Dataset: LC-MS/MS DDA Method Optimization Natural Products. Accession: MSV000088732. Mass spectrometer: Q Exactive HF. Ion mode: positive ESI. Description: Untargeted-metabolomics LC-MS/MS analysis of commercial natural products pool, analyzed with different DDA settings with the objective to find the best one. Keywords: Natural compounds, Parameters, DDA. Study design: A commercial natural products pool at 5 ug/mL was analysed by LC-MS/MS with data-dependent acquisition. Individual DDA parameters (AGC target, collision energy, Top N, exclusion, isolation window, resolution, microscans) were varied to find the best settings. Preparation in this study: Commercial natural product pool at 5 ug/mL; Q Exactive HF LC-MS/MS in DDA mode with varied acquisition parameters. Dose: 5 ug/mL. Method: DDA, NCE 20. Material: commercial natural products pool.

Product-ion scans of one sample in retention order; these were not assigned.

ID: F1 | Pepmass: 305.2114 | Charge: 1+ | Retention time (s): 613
|m/z|интенсивность|
|---:|---:|
|69.034|0.08|
|90.977|0.08|
|95.049|0.18|
|95.086|0.06|
|107.086|0.08|
|109.102|0.57|
|113.060|0.08|
|119.086|0.08|
|121.065|0.06|
|121.101|0.16|
|123.117|0.26|
|135.080|0.11|
|137.060|0.07|
|151.112|0.17|
|163.076|0.10|
|193.159|0.09|
|303.324|0.12|
|305.209|1.00|

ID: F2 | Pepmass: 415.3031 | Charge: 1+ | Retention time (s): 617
|m/z|интенсивность|
|---:|---:|
|74.097|0.09|
|154.845|0.05|
|218.001|0.12|
|218.025|0.10|
|233.187|0.05|
|303.331|0.08|
|322.891|0.05|
|397.309|0.08|
|415.303|1.00|

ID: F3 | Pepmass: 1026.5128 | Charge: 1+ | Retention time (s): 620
|m/z|интенсивность|
|---:|---:|
|397.235|1.00|
|419.218|0.19|
|429.261|0.60|
|437.227|0.09|
|451.243|0.28|
|459.211|0.08|
|546.239|0.08|
|570.278|0.24|
|581.284|0.08|
|596.322|0.18|
|598.273|0.19|
|602.300|0.11|
|618.301|0.18|
|626.267|0.45|
|630.300|0.09|
|636.312|0.87|
|658.298|0.15|
|958.525|0.27|

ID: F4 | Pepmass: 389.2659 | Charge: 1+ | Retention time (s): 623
|m/z|интенсивность|
|---:|---:|
|58.900|0.02|
|89.062|0.03|
|119.075|0.02|
|126.068|0.02|
|184.889|0.05|
|217.033|0.14|
|252.876|0.10|
|303.319|0.05|
|318.817|0.02|
|389.266|1.00|

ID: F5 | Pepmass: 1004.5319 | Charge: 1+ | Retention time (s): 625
|m/z|интенсивность|
|---:|---:|
|104.057|0.04|
|429.261|0.09|
|451.244|0.13|
|574.310|0.05|
|618.299|0.11|
|636.312|0.32|
|936.544|1.00|

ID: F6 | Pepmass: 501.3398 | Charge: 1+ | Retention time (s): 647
|m/z|интенсивность|
|---:|---:|
|74.097|0.14|
|90.993|0.04|
|116.893|0.05|
|124.148|0.04|
|303.317|0.06|
|501.334|1.00|

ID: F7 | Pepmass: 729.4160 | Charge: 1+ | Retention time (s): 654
|m/z|интенсивность|
|---:|---:|
|74.097|0.25|
|81.044|0.04|
|98.871|0.03|
|217.052|0.20|
|303.325|0.05|
|380.015|0.03|
|447.527|0.03|
|641.578|0.03|
|659.798|0.03|
|729.415|1.00|

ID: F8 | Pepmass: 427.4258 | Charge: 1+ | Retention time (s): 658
|m/z|интенсивность|
|---:|---:|
|74.097|1.00|
|123.954|0.07|
|317.682|0.09|
|418.481|0.08|

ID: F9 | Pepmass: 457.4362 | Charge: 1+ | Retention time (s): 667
|m/z|интенсивность|
|---:|---:|
|57.070|0.04|
|74.097|1.00|
|303.337|0.06|
|338.342|0.07|
|401.225|0.11|

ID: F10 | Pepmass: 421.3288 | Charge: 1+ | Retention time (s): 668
|m/z|интенсивность|
|---:|---:|
|74.097|0.23|
|75.101|0.03|
|217.141|0.18|
|220.150|0.03|
|303.336|0.05|
|421.329|1.00|

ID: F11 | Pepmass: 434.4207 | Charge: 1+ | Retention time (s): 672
|m/z|интенсивность|
|---:|---:|
|74.097|1.00|
|101.967|0.04|
|194.163|0.04|
|219.784|0.12|

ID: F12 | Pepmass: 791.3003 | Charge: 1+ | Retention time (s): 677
|m/z|интенсивность|
|---:|---:|
|129.921|0.06|
|181.084|0.06|
|223.785|0.08|
|239.125|0.07|
|318.205|0.07|
|408.137|0.05|
|573.230|0.17|
|574.240|0.18|
|633.254|0.32|
|659.268|0.14|
|660.278|0.44|
|676.272|0.20|
|687.265|0.07|
|706.271|0.07|
|718.286|0.29|
|719.290|1.00|
|734.274|0.14|
|735.291|0.08|

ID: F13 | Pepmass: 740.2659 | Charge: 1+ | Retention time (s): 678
|m/z|интенсивность|
|---:|---:|
|74.097|0.16|
|117.093|0.03|
|137.938|0.03|
|149.111|0.03|
|183.228|0.03|
|220.166|0.08|
|241.865|0.03|
|413.450|0.03|
|680.245|0.21|
|681.249|0.04|
|708.247|0.14|
|740.266|1.00|

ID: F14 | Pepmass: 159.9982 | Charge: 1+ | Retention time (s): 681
|m/z|интенсивность|
|---:|---:|
|61.976|0.02|
|120.056|0.26|
|133.064|0.07|
|138.066|0.07|
|159.998|1.00|

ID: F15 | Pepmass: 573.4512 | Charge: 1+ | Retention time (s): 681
|m/z|интенсивность|
|---:|---:|
|74.097|1.00|
|420.405|0.17|

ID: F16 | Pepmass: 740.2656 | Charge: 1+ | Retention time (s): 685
|m/z|интенсивность|
|---:|---:|
|52.947|0.01|
|74.097|0.02|
|89.106|0.01|
|111.033|0.01|
|161.976|0.01|
|177.871|0.01|
|185.060|0.02|
|185.078|0.01|
|224.910|0.01|
|468.100|0.02|
|594.208|0.02|
|648.218|0.06|
|650.194|0.02|
|654.223|0.02|
|680.245|0.24|
|681.255|0.04|
|708.238|0.11|
|740.265|1.00|

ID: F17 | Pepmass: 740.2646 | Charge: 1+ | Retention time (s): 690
|m/z|интенсивность|
|---:|---:|
|70.877|0.05|
|131.083|0.05|
|168.995|0.05|
|217.789|0.26|
|225.745|0.05|
|234.934|0.05|
|453.785|0.05|
|648.220|0.08|
|680.243|0.20|
|681.244|0.05|
|708.237|0.11|
|740.265|1.00|

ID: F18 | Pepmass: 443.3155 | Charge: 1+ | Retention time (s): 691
|m/z|интенсивность|
|---:|---:|
|107.086|0.14|
|109.102|0.18|
|111.081|0.09|
|123.081|0.08|
|125.096|0.56|
|127.112|0.14|
|139.112|0.13|
|149.096|1.00|
|161.132|0.07|
|167.107|0.16|
|175.112|0.08|
|177.128|0.15|
|195.138|0.08|
|219.175|0.06|
|247.170|0.10|
|261.185|0.81|
|303.326|0.07|
|425.306|0.29|

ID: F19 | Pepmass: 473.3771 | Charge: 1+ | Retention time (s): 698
|m/z|интенсивность|
|---:|---:|
|64.978|0.26|
|74.097|1.00|
|132.987|0.16|
|200.953|0.12|
|303.321|0.21|

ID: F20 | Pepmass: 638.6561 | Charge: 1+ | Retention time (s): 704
|m/z|интенсивность|
|---:|---:|
|74.097|0.32|
|281.297|0.20|
|299.305|0.24|
|309.325|0.23|
|310.308|0.08|
|327.336|0.20|
|357.072|0.05|
|437.301|0.04|
|565.566|1.00|

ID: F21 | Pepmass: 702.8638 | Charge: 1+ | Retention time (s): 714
|m/z|интенсивность|
|---:|---:|
|226.951|1.00|
|294.939|0.15|
|362.926|0.48|
|430.914|0.16|

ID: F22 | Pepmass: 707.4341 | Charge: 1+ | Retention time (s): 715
|m/z|интенсивность|
|---:|---:|
|50.995|0.03|
|97.120|0.03|
|224.270|0.05|
|241.924|0.04|
|476.279|0.05|
|651.729|0.05|
|675.401|0.11|
|689.415|0.12|
|707.429|1.00|

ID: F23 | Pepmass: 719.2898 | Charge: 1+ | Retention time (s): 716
|m/z|интенсивность|
|---:|---:|
|79.918|0.04|
|207.100|0.02|
|239.125|0.05|
|303.324|0.02|
|325.163|0.04|
|360.192|0.03|
|417.116|0.04|
|475.160|0.05|
|547.176|0.02|
|573.233|0.22|
|574.241|0.36|
|632.273|0.03|
|633.253|0.20|
|659.267|0.34|
|660.277|0.50|
|687.268|0.06|
|688.270|0.02|
|719.288|1.00|

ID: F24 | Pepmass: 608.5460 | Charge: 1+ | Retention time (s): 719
|m/z|интенсивность|
|---:|---:|
|74.097|1.00|
|496.269|0.17|
|552.331|0.10|

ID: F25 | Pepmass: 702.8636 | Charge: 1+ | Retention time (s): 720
|m/z|интенсивность|
|---:|---:|
|226.951|1.00|
|294.939|0.14|
|362.926|0.50|
|430.913|0.13|

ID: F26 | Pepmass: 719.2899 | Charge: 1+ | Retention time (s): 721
|m/z|интенсивность|
|---:|---:|
|79.918|0.04|
|207.100|0.03|
|239.126|0.06|
|303.324|0.03|
|325.163|0.03|
|360.192|0.02|
|417.119|0.04|
|475.160|0.05|
|547.177|0.03|
|573.234|0.22|
|574.241|0.36|
|632.283|0.03|
|633.254|0.24|
|659.267|0.36|
|660.278|0.52|
|687.268|0.07|
|688.276|0.03|
|719.288|1.00|

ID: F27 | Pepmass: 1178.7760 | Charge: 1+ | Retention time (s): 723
|m/z|интенсивность|
|---:|---:|
|226.951|0.23|
|303.343|0.05|
|362.926|0.34|
|430.914|1.00|
|498.901|0.57|
|566.888|0.66|
|634.878|0.33|
|702.864|0.23|
|770.847|0.06|

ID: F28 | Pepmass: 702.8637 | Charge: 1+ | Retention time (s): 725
|m/z|интенсивность|
|---:|---:|
|226.951|1.00|
|294.939|0.15|
|362.926|0.47|
|430.914|0.14|

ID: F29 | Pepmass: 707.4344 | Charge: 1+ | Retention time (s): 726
|m/z|интенсивность|
|---:|---:|
|70.908|0.03|
|303.340|0.04|
|310.858|0.03|
|458.956|0.03|
|674.426|0.03|
|675.403|0.11|
|689.414|0.11|
|707.429|1.00|

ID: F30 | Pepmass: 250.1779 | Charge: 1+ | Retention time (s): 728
|m/z|интенсивность|
|---:|---:|
|76.922|0.03|
|250.178|1.00|

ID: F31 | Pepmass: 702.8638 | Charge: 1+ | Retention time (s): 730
|m/z|интенсивность|
|---:|---:|
|226.951|1.00|
|294.939|0.13|
|362.926|0.53|
|430.914|0.15|

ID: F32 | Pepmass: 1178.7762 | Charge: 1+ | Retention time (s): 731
|m/z|интенсивность|
|---:|---:|
|158.965|0.04|
|218.203|0.06|
|218.228|0.09|
|226.951|0.23|
|281.348|0.04|
|294.939|0.05|
|362.926|0.32|
|430.914|1.00|
|498.902|0.60|
|566.888|0.70|
|634.875|0.36|
|702.864|0.25|
|770.839|0.06|

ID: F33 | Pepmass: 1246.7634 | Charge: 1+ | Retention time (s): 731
|m/z|интенсивность|
|---:|---:|
|207.799|0.04|
|226.951|0.24|
|362.926|0.29|
|363.352|0.05|
|430.913|1.00|
|498.899|0.54|
|566.889|0.91|
|634.874|0.59|
|702.863|0.50|
|770.855|0.22|
|838.839|0.07|

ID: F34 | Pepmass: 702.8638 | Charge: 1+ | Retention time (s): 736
|m/z|интенсивность|
|---:|---:|
|226.951|1.00|
|294.938|0.15|
|362.926|0.52|
|430.914|0.12|

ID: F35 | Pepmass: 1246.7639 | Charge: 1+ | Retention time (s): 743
|m/z|интенсивность|
|---:|---:|
|201.163|0.05|
|226.952|0.31|
|303.321|0.06|
|362.927|0.31|
|371.921|0.04|
|430.913|1.00|
|498.902|0.66|
|566.889|0.90|
|634.877|0.60|
|702.863|0.51|
|770.852|0.18|

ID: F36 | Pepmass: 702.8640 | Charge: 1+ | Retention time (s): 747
|m/z|интенсивность|
|---:|---:|
|226.952|1.00|
|294.939|0.15|
|362.926|0.53|
|430.914|0.15|

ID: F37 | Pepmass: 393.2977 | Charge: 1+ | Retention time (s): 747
|m/z|интенсивность|
|---:|---:|
|74.097|0.03|
|74.981|0.03|
|143.834|0.03|
|218.072|0.14|
|303.330|0.04|
|393.297|1.00|

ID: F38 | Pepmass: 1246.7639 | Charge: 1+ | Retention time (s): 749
|m/z|интенсивность|
|---:|---:|
|158.965|0.06|
|226.952|0.28|
|294.939|0.05|
|303.331|0.11|
|362.926|0.23|
|430.914|1.00|
|498.901|0.68|
|566.889|0.97|
|634.875|0.55|
|702.864|0.45|
|770.847|0.15|
|838.844|0.05|
|1138.709|0.04|

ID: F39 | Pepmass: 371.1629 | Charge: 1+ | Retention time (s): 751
|m/z|интенсивность|
|---:|---:|
|65.890|0.03|
|321.741|0.03|
|371.161|1.00|

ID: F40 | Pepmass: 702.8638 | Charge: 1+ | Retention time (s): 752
|m/z|интенсивность|
|---:|---:|
|226.952|1.00|
|294.939|0.13|
|362.926|0.48|
|430.914|0.14|

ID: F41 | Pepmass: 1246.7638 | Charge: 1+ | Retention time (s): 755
|m/z|интенсивность|
|---:|---:|
|226.952|0.22|
|303.308|0.06|
|362.926|0.27|
|430.913|1.00|
|498.901|0.61|
|566.889|0.93|
|634.877|0.66|
|702.862|0.46|
|770.851|0.18|
|838.830|0.06|

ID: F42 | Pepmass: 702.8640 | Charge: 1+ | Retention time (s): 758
|m/z|интенсивность|
|---:|---:|
|226.952|1.00|
|294.939|0.14|
|362.926|0.50|
|430.914|0.14|

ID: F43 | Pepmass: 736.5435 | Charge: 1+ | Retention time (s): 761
|m/z|интенсивность|
|---:|---:|
|57.071|0.05|
|74.097|1.00|
|218.070|0.18|
|226.951|0.16|
|303.318|0.04|
|362.927|0.07|
|607.393|0.09|
|663.456|0.07|

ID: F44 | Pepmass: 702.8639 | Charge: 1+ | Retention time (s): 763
|m/z|интенсивность|
|---:|---:|
|226.952|1.00|
|294.939|0.15|
|362.926|0.52|
|430.914|0.14|

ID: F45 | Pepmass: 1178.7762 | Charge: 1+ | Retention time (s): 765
|m/z|интенсивность|
|---:|---:|
|158.964|0.08|
|226.951|0.26|
|303.329|0.05|
|362.926|0.31|
|430.914|1.00|
|498.901|0.64|
|566.889|0.62|
|634.875|0.37|
|702.865|0.20|
|770.848|0.07|

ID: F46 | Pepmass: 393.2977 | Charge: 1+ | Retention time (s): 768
|m/z|интенсивность|
|---:|---:|
|218.773|0.14|
|303.320|0.03|
|327.771|0.03|
|393.297|1.00|

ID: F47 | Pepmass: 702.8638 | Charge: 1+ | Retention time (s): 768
|m/z|интенсивность|
|---:|---:|
|226.952|1.00|
|294.939|0.16|
|362.926|0.45|
|430.914|0.12|

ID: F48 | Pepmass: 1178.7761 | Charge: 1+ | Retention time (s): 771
|m/z|интенсивность|
|---:|---:|
|158.965|0.05|
|226.951|0.27|
|294.940|0.05|
|303.317|0.06|
|362.926|0.32|
|430.914|1.00|
|498.901|0.64|
|566.889|0.70|
|634.876|0.37|
|702.861|0.22|
|770.845|0.06|

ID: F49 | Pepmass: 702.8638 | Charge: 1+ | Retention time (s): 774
|m/z|интенсивность|
|---:|---:|
|226.951|1.00|
|294.939|0.17|
|362.926|0.49|
|430.914|0.13|

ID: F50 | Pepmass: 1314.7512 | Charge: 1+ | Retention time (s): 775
|m/z|интенсивность|
|---:|---:|
|158.965|0.07|
|226.951|0.25|
|362.927|0.22|
|430.914|0.86|
|498.901|0.66|
|566.889|1.00|
|634.877|0.86|
|702.864|0.82|
|770.852|0.42|
|838.835|0.12|

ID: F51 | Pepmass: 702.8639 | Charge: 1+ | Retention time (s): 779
|m/z|интенсивность|
|---:|---:|
|226.952|1.00|
|294.939|0.15|
|362.926|0.52|
|430.914|0.14|

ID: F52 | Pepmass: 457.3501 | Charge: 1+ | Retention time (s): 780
|m/z|интенсивность|
|---:|---:|
|74.097|0.03|
|115.104|0.03|
|192.212|0.03|
|220.904|0.03|
|252.877|0.06|
|252.966|0.06|
|303.329|0.17|
|305.295|0.03|
|457.348|1.00|

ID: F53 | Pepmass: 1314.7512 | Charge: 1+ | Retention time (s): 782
|m/z|интенсивность|
|---:|---:|
|158.965|0.08|
|226.951|0.38|
|362.926|0.26|
|430.914|0.89|
|498.902|0.75|
|566.890|1.00|
|634.876|0.95|
|702.864|0.87|
|770.851|0.39|
|838.837|0.17|
|906.815|0.07|
|1110.780|0.04|

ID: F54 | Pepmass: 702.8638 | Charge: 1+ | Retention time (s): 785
|m/z|интенсивность|
|---:|---:|
|226.951|1.00|
|294.939|0.15|
|362.926|0.50|
|430.914|0.13|

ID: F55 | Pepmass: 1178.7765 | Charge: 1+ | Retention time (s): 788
|m/z|интенсивность|
|---:|---:|
|90.977|0.05|
|158.965|0.05|
|216.935|0.11|
|226.952|0.28|
|362.926|0.33|
|430.914|1.00|
|498.901|0.66|
|566.889|0.75|
|634.875|0.34|
|702.864|0.26|
|770.847|0.06|

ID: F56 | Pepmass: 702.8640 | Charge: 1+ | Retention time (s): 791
|m/z|интенсивность|
|---:|---:|
|226.952|1.00|
|294.939|0.14|
|362.926|0.50|
|430.914|0.14|

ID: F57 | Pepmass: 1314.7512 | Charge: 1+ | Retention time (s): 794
|m/z|интенсивность|
|---:|---:|
|90.978|0.05|
|158.965|0.12|
|226.952|0.30|
|303.320|0.10|
|362.925|0.27|
|430.914|0.79|
|498.901|0.71|
|566.788|0.05|
|566.889|1.00|
|634.877|0.92|
|702.863|0.82|
|770.851|0.38|
|838.840|0.13|
|974.833|0.04|

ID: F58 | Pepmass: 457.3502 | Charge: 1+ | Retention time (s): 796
|m/z|интенсивность|
|---:|---:|
|74.097|0.28|
|181.838|0.03|
|252.969|0.04|
|381.793|0.03|
|448.002|0.04|
|457.348|1.00|

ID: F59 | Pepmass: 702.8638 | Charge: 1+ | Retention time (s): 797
|m/z|интенсивность|
|---:|---:|
|226.952|1.00|
|294.939|0.14|
|362.926|0.49|
|430.914|0.13|

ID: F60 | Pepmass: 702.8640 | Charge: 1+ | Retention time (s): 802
|m/z|интенсивность|
|---:|---:|
|226.952|1.00|
|294.939|0.14|
|362.926|0.52|
|430.914|0.13|
